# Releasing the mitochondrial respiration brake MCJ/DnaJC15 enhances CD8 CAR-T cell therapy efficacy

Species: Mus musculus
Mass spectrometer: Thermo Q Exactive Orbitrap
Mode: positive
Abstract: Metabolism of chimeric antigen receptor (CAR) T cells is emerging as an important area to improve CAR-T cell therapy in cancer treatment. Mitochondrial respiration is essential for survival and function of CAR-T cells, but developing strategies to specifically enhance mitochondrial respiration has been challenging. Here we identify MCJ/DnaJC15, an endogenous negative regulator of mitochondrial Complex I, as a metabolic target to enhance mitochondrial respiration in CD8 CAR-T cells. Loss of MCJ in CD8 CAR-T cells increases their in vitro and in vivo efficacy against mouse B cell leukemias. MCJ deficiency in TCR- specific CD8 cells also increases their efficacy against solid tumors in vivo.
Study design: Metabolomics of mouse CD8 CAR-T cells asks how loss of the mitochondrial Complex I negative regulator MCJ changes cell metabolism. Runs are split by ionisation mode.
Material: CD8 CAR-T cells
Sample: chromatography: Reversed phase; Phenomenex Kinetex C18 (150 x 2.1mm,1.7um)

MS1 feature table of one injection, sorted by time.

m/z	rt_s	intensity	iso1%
167.107	116	1.7e5	-
306.857	116	1.3e5	66
472.790	116	1.0e5	-
211.095	116	9.6e4	-
252.217	116	9.4e4	-
284.911	116	6.6e4	-
360.238	116	5.9e4	-
180.990	116	5.8e4	-
142.123	116	5.0e4	-
299.258	116	4.8e4	-
132.531	116	3.8e5	-
327.217	116	3.7e5	23
193.122	116	3.4e5	12
224.186	116	1.2e5	-
329.194	116	1.1e5	-
371.240	116	1.1e5	-
492.236	116	8.9e4	-
280.212	116	6.8e4	-
390.285	116	5.3e4	-
173.081	117	2.6e5	-
349.258	117	2.0e5	-
202.217	117	1.5e5	-
546.354	117	1.4e5	-
476.241	117	9.7e4	-
228.121	117	9.5e4	-
186.222	117	9.0e4	-
149.060	117	5.8e5	-
211.097	117	2.8e5	-
109.522	117	2.4e5	-
460.246	117	1.3e5	-
432.332	117	1.1e5	-
113.023	117	1.0e5	-
206.139	117	9.9e4	-
405.239	117	8.1e4	-
270.063	117	6.0e4	-
183.078	117	6.0e5	-
460.785	117	9.6e4	-
282.910	117	7.9e4	-
183.138	117	7.8e4	-
610.336	117	7.3e4	-
330.163	117	6.4e4	-
616.359	117	5.4e4	-
357.088	117	1.0e6	15
216.196	117	1.9e5	61
236.043	117	1.9e5	-
101.060	117	1.8e5	-
466.317	117	1.6e5	-
129.128	117	1.4e5	-
132.035	117	1.3e5	-
352.133	117	1.2e5	-
179.107	117	1.2e5	-
264.144	117	8.7e4	-
510.137	117	8.6e4	-
576.294	117	6.3e4	-
86.953	118	9.1e5	-
215.530	118	1.6e5	-
518.322	118	1.2e5	-
365.316	118	1.1e5	-
269.100	118	1.1e5	-
420.250	118	8.6e4	-
552.330	118	8.5e4	-
592.325	118	8.4e4	-
380.164	118	8.3e4	-
165.127	118	7.6e4	-
249.149	118	6.7e4	-
283.154	118	6.7e4	-
496.340	118	1.1e6	-
279.180	118	4.3e5	17
329.160	118	3.1e5	-
200.164	118	1.6e5	-
367.269	118	1.4e5	-
324.238	118	9.5e4	-
133.530	118	7.1e4	-
223.133	118	6.9e4	-
161.096	118	6.7e4	-
326.178	118	6.6e4	-
401.266	118	6.6e4	-
528.180	118	6.6e4	-
590.309	118	5.5e4	-
158.096	118	5.0e4	-
258.170	118	4.3e4	-
266.173	118	4.8e5	-
301.162	118	3.9e5	-
410.762	118	2.2e5	54
296.207	118	1.9e5	-
100.076	118	1.8e5	-
782.522	118	1.7e5	-
198.185	118	1.6e5	-
389.251	118	1.1e5	-
508.267	118	6.9e4	-
498.346	118	6.0e4	-
407.250	118	6.0e4	-
295.152	118	5.5e4	-
299.149	118	5.4e4	-
301.285	119	3.6e5	23
152.016	119	3.4e5	-
90.008	119	1.4e5	-
369.263	119	9.2e4	-
344.207	119	8.9e4	-
290.269	119	8.7e4	-
482.324	119	8.5e4	-
316.285	119	7.5e4	-
197.117	119	7.0e4	-
450.343	119	6.6e4	-
318.191	119	5.5e4	-
221.116	119	4.0e4	-
427.267	119	1.1e6	21
387.274	119	4.7e5	24
405.285	119	4.1e5	29
384.296	119	1.7e5	-
181.122	119	9.8e4	-
213.112	119	9.5e4	-
297.170	119	8.3e4	-
536.299	119	7.2e4	-
318.300	119	6.3e4	-
285.170	119	5.4e4	-
91.008	119	4.8e4	-
870.549	119	4.4e4	-
422.311	119	2.6e5	26
569.343	119	1.4e5	-
526.378	119	1.3e5	-
141.091	119	9.9e4	-
608.320	119	9.6e4	-
253.144	119	8.2e4	-
324.202	119	6.9e4	-
152.995	119	6.4e4	-
468.309	119	5.2e4	-
878.540	119	4.9e4	-
285.290	119	1.4e5	-
220.133	119	1.3e5	-
99.014	119	1.2e5	-
199.133	119	9.1e4	-
178.099	119	9.1e4	-
813.547	119	7.9e4	-
123.081	119	6.5e4	-
229.144	119	5.3e4	-
302.166	119	5.1e4	-
113.060	119	4.2e4	-
293.196	120	8.7e5	16
315.178	120	5.7e5	16
310.222	120	3.4e5	-
465.254	120	2.2e5	29
272.258	120	1.7e5	-
338.254	120	1.3e5	-
782.607	120	1.1e5	80
400.764	120	1.1e5	-
783.611	120	5.9e4	-
694.429	120	3.9e4	-
725.558	120	1.6e5	53
638.404	120	1.3e5	-
478.329	120	1.0e5	-
255.159	120	9.7e4	-
500.277	120	9.2e4	-
416.337	120	6.6e4	-
568.340	120	3.7e5	-
288.253	120	1.7e5	-
502.293	120	1.5e5	-
688.419	120	1.4e5	-
730.595	120	1.1e5	-
187.096	120	1.0e5	-
666.435	120	9.4e4	-
163.991	120	6.8e4	-
227.201	120	6.4e4	-
423.288	120	6.2e4	-
701.459	120	5.9e4	-
340.233	120	5.3e4	-
224.989	120	5.2e4	-
244.264	120	4.0e5	-
186.131	120	2.5e5	-
534.283	120	2.2e5	25
520.340	120	2.2e5	-
510.283	120	1.5e5	-
650.404	120	1.2e5	-
237.149	120	1.0e5	-
398.341	120	8.3e4	-
812.615	120	7.9e4	-
304.285	120	7.2e4	-
598.372	120	6.0e4	-
578.345	120	5.7e4	-
272.186	120	5.0e4	-
610.335	120	5.0e4	-
516.272	121	1.1e5	-
636.388	121	1.0e5	-
243.123	121	9.8e4	-
820.527	121	9.3e4	77
676.419	121	8.4e4	-
415.743	121	7.2e4	-
241.143	121	7.2e4	-
676.455	121	6.8e4	-
444.368	121	5.2e5	26
209.117	121	3.9e5	10
255.123	121	3.8e5	-
277.105	121	2.2e5	-
284.961	121	1.1e5	-
99.014	121	9.7e4	-
239.106	121	7.0e4	-
566.346	121	6.9e4	-
300.181	121	6.7e4	-
764.558	121	6.7e4	-
634.372	121	5.5e4	-
544.340	121	7.9e5	38
525.375	121	5.0e5	-
288.290	121	3.5e5	18
497.343	121	3.4e5	-
308.207	121	2.1e5	-
365.278	121	2.0e5	-
240.232	121	2.0e5	-
209.154	121	1.3e5	-
286.958	121	1.1e5	-
854.554	121	8.9e4	-
311.222	121	8.5e4	-
407.756	121	8.3e4	-
648.424	121	7.3e4	-
153.127	121	7.2e4	-
442.338	121	6.4e4	-
233.154	121	5.7e4	-
393.330	121	5.7e4	-
83.060	121	6.6e5	-
369.352	121	5.7e5	34
522.356	121	5.2e5	-
223.988	121	3.7e5	-
460.363	121	3.7e5	31
214.180	121	3.5e5	-
354.249	121	2.5e5	-
494.324	121	2.3e5	34
78.175	121	2.3e5	-
227.164	121	2.0e5	-
200.237	121	1.9e5	-
256.263	121	1.5e5	-
620.393	121	1.4e5	-
267.159	121	1.4e5	-
782.508	121	1.4e5	46
608.393	121	1.4e5	-
302.100	121	1.3e5	-
313.162	121	1.1e5	-
476.277	121	1.0e5	-
359.204	121	1.0e5	-
337.222	121	1.0e5	-
443.233	121	9.8e4	-
317.196	121	9.7e4	-
624.388	121	8.0e4	-
169.122	121	7.7e4	-
298.274	121	7.4e4	-
458.348	121	7.1e4	-
76.039	121	6.8e4	-
235.169	121	6.6e4	-
706.593	121	6.3e4	-
420.746	121	6.0e4	-
652.420	121	5.5e4	-
67.042	121	4.9e4	-
798.031	121	4.6e4	-
622.408	122	4.0e5	-
762.592	122	2.7e5	-
812.543	122	1.5e5	-
810.532	122	1.4e5	-
406.748	122	1.3e5	55
251.164	122	1.1e5	-
358.222	122	1.0e5	-
213.076	122	9.8e4	-
245.267	122	9.0e4	-
239.164	122	8.2e4	-
648.388	122	7.9e4	-
636.424	122	6.9e4	-
521.344	122	6.8e4	-
384.325	122	6.6e4	-
788.673	122	6.3e4	-
258.206	122	6.0e4	-
353.230	122	8.7e5	17
313.237	122	7.4e5	16
157.050	122	3.3e5	-
828.537	122	3.0e5	50
735.574	122	3.0e5	-
492.272	122	2.4e5	-
846.549	122	2.2e5	-
770.565	122	1.7e5	-
195.138	122	1.6e5	-
399.764	122	1.6e5	66
213.600	122	1.0e5	-
815.563	122	9.3e4	-
674.439	122	7.9e4	-
718.539	122	7.7e4	-
775.568	122	7.4e4	-
747.574	122	7.0e4	-
852.539	122	7.0e4	-
789.547	122	6.6e4	-
242.284	122	6.3e4	-
312.326	122	5.3e4	-
280.264	122	4.5e4	-
654.435	122	4.4e4	-
594.377	122	4.9e5	-
322.186	122	4.6e5	17
203.091	122	3.5e5	-
294.155	122	2.5e5	-
729.591	122	2.1e5	-
785.653	122	1.8e5	-
348.275	122	9.5e4	-
796.550	122	9.1e4	-
371.317	122	8.4e4	-
772.586	122	8.3e4	-
707.542	122	8.0e4	-
634.408	122	7.3e4	-
838.559	122	7.1e4	-
836.544	122	7.0e4	-
414.358	122	6.7e4	-
672.423	122	5.1e4	-
744.555	123	5.2e5	-
744.591	123	2.5e5	-
357.301	123	1.8e5	53
523.359	123	1.6e5	-
184.073	123	1.4e5	-
623.412	123	1.4e5	-
700.455	123	1.3e5	-
814.689	123	1.2e5	-
811.034	123	8.8e4	-
740.523	123	8.4e4	-
662.403	123	6.3e4	-
812.673	123	6.0e4	-
195.895	123	5.6e4	-
125.096	123	5.5e4	-
766.538	123	5.5e4	-
872.565	123	5.4e4	-
127.112	123	5.1e4	-
231.086	123	4.5e4	-
790.558	123	9.5e5	-
756.554	123	4.9e5	-
442.353	123	4.8e5	29
731.607	123	3.4e5	-
733.558	123	3.4e5	-
782.618	123	2.6e5	51
814.560	123	1.9e5	-
251.128	123	1.7e5	-
351.238	123	1.5e5	-
772.550	123	1.3e5	-
417.750	123	1.2e5	77
678.471	123	1.1e5	-
746.570	123	1.1e5	-
185.117	123	9.7e4	-
78.287	123	8.6e4	-
782.644	123	7.4e4	-
833.590	123	7.4e4	-
678.435	123	7.3e4	-
245.175	123	7.2e4	-
716.451	123	7.1e4	-
223.133	123	6.6e4	-
596.356	123	6.1e4	-
341.262	123	5.9e4	-
666.398	123	5.7e4	-
609.396	123	5.1e4	-
179.143	123	4.1e4	-
343.787	123	7.7e5	-
368.264	123	3.1e5	-
372.311	123	2.7e5	24
199.029	123	2.3e5	-
373.220	123	1.7e5	-
169.086	123	1.5e5	-
788.543	123	1.4e5	-
243.159	123	1.2e5	-
610.372	123	9.2e4	-
716.559	123	8.9e4	-
356.294	123	7.9e4	-
717.591	123	6.9e4	-
706.584	123	6.8e4	-
799.568	123	6.4e4	-
281.138	123	6.1e4	-
674.403	123	4.4e4	-
149.023	123	5.1e5	-
223.097	123	3.0e5	-
190.126	123	1.2e5	-
904.478	123	7.1e4	-
689.422	123	7.0e4	-
878.540	123	6.4e4	-
528.309	123	6.3e4	-
430.748	123	5.4e4	-
689.560	123	5.1e4	-
87.064	124	9.2e5	-
742.575	124	4.9e5	-
811.605	124	2.8e5	-
745.558	124	2.6e5	-
352.793	124	2.4e5	-
372.238	124	1.8e5	-
269.211	124	1.3e5	-
794.606	124	8.8e4	-
771.574	124	8.0e4	-
366.307	124	6.8e4	-
719.572	124	6.3e4	-
87.401	124	6.2e4	-
855.558	124	6.1e4	-
131.974	124	5.7e4	-
408.258	124	4.1e4	-
239.128	124	6.5e5	13
757.558	124	2.3e5	-
813.685	124	2.2e5	-
213.142	124	2.2e5	-
343.188	124	1.4e5	-
759.636	124	1.4e5	-
214.253	124	1.4e5	-
847.552	124	1.3e5	-
783.621	124	1.3e5	-
431.756	124	1.2e5	-
745.594	124	1.2e5	-
